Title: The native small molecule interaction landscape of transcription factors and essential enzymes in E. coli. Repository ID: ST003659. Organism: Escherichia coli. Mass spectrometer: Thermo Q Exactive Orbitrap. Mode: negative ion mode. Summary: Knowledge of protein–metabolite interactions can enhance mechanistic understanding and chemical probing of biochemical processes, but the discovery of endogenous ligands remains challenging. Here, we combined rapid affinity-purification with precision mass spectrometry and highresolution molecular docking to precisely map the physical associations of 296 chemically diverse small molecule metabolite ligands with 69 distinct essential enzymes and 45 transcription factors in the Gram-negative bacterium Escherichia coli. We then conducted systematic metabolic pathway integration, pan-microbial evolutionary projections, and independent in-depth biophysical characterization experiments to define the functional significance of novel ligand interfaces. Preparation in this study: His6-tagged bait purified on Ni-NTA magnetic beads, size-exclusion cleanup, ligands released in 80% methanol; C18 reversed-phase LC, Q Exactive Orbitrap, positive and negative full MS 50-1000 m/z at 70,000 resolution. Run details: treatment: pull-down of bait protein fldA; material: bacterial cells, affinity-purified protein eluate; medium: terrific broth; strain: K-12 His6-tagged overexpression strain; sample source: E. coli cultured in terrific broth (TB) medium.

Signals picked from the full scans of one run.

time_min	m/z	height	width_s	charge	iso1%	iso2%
1.95	281.139	1.1e4	9	-	-	-
1.97	159.084	1.1e4	14	-	-	-
1.99	233.190	1.3e4	12	-	-	-
1.99	648.773	1.3e4	10	-	-	-
2.02	214.942	1.7e4	15	-	-	-
2.02	293.175	1.4e4	71	-	-	-
2.04	214.908	3.1e4	77	-	-	-
2.04	321.870	2.1e4	91	-	-	-
2.04	239.871	1.3e4	8	-	-	-
2.06	840.698	1.7e4	26	-	-	-
2.06	207.102	1.5e4	88	-	-	-
2.06	214.189	1.2e4	12	-	-	-
2.06	309.170	1.0e4	8	-	-	-
2.08	204.912	5.6e4	38	-	-	-
2.08	416.842	3.6e4	44	-	-	-
2.08	270.215	1.6e4	74	-	-	-
2.08	141.029	1.2e4	22	-	-	-
2.10	522.806	2.0e4	53	-	-	-
2.12	225.185	2.0e4	191	-	-	-
2.12	242.883	1.7e4	59	-	-	-
2.12	201.149	1.1e4	6	-	-	-
2.12	231.175	1.1e4	15	-	-	-
2.14	281.878	2.9e4	102	-	-	-
2.14	282.875	1.3e4	12	-	-	-
2.16	178.933	4.9e4	36	-	-	-
2.16	350.870	4.3e4	50	-	-	-
2.16	240.887	3.9e4	88	-	-	-
2.16	138.940	2.7e4	32	-	-	-
2.16	193.107	1.3e4	9	-	-	-
2.16	186.157	1.2e4	19	-	-	-
2.19	244.905	6.8e4	40	-	-	-
2.19	408.854	1.8e4	21	-	-	-
2.19	168.910	1.2e4	9	-	-	-
2.21	456.834	2.5e4	44	-	-	-
2.21	628.770	1.8e4	38	-	-	-
2.23	310.877	3.9e4	50	-	-	-
2.23	386.845	2.0e4	88	-	-	-
2.23	182.930	1.6e4	36	-	-	-
2.23	320.872	1.4e4	56	-	-	-
2.25	200.941	1.4e4	33	-	-	-
2.25	269.176	1.3e4	8	-	-	-
2.25	120.081	1.1e4	18	-	-	-
2.27	216.903	1.7e4	62	-	-	-
2.27	160.948	1.5e4	10	-	-	-
2.27	284.898	1.4e4	23	-	-	-
2.27	191.019	9.3e3	14	-	-	-
2.29	149.933	1.5e4	59	-	-	-
2.29	109.941	1.4e4	38	-	-	-
2.29	169.069	1.0e4	9	-	-	-
2.31	116.958	3.3e4	53	-	-	-
2.31	224.077	3.3e4	81	-	-	-
2.31	134.046	1.6e4	6	-	-	-
2.31	243.160	1.5e4	28	-	-	-
2.31	123.055	1.0e4	27	-	-	-
2.36	331.283	2.2e4	230	-	-	-
2.38	192.925	2.2e4	78	-	-	-
2.38	211.170	1.5e4	79	-	-	-
2.38	356.000	1.5e4	47	-	-	-
2.38	269.103	1.1e4	12	-	-	-
2.38	149.096	1.1e4	15	-	-	-
2.38	179.107	1.0e4	6	-	-	-
2.40	215.905	4.0e4	81	-	-	-
2.40	280.880	2.7e4	107	-	-	-
2.40	197.902	1.7e4	63	-	-	-
2.40	159.083	1.2e4	30	-	-	-
2.42	130.925	2.4e4	63	-	-	-
2.42	134.046	2.3e4	17	-	-	-
2.42	346.852	2.3e4	90	-	-	-
2.42	562.798	1.6e4	46	-	-	-
2.42	208.934	1.4e4	5	-	-	-
2.42	127.002	1.3e4	18	-	-	-
2.44	118.050	2.6e4	114	-	-	-
2.44	200.894	2.3e4	62	-	-	-
2.44	281.139	1.6e4	31	-	-	-
2.44	144.029	1.1e4	33	-	-	-
2.49	201.149	1.4e4	82	-	-	-
2.51	270.812	4.5e4	244	-	-	-
2.51	123.080	1.7e4	114	-	-	-
2.51	402.006	1.4e4	73	-	-	-
2.51	309.170	1.3e4	68	-	-	-
2.51	313.165	1.3e4	22	-	-	-
2.51	156.951	1.0e4	9	-	-	-
2.51	193.050	8.5e3	13	-	-	-
2.53	178.071	4.4e4	83	-	-	-
2.53	558.780	1.6e4	60	-	-	-
2.53	186.084	1.2e4	38	-	-	-
2.53	132.920	9.5e3	9	-	-	-
2.53	200.136	8.9e3	12	-	-	-
2.55	330.308	1.6e4	99	-	-	-
2.55	137.096	1.3e4	33	-	-	-
2.55	242.212	1.3e4	27	-	-	-
2.55	355.340	1.3e4	55	-	-	-
2.55	225.076	1.1e4	38	-	-	-
2.55	221.118	1.1e4	27	-	-	-
2.57	452.817	1.7e4	68	-	-	-
2.57	492.808	1.4e4	49	-	-	-
2.57	134.922	1.3e4	35	-	-	-
2.57	116.024	1.2e4	10	-	-	-
2.59	250.144	1.6e4	110	-	-	-
2.59	191.070	1.1e4	13	-	-	-
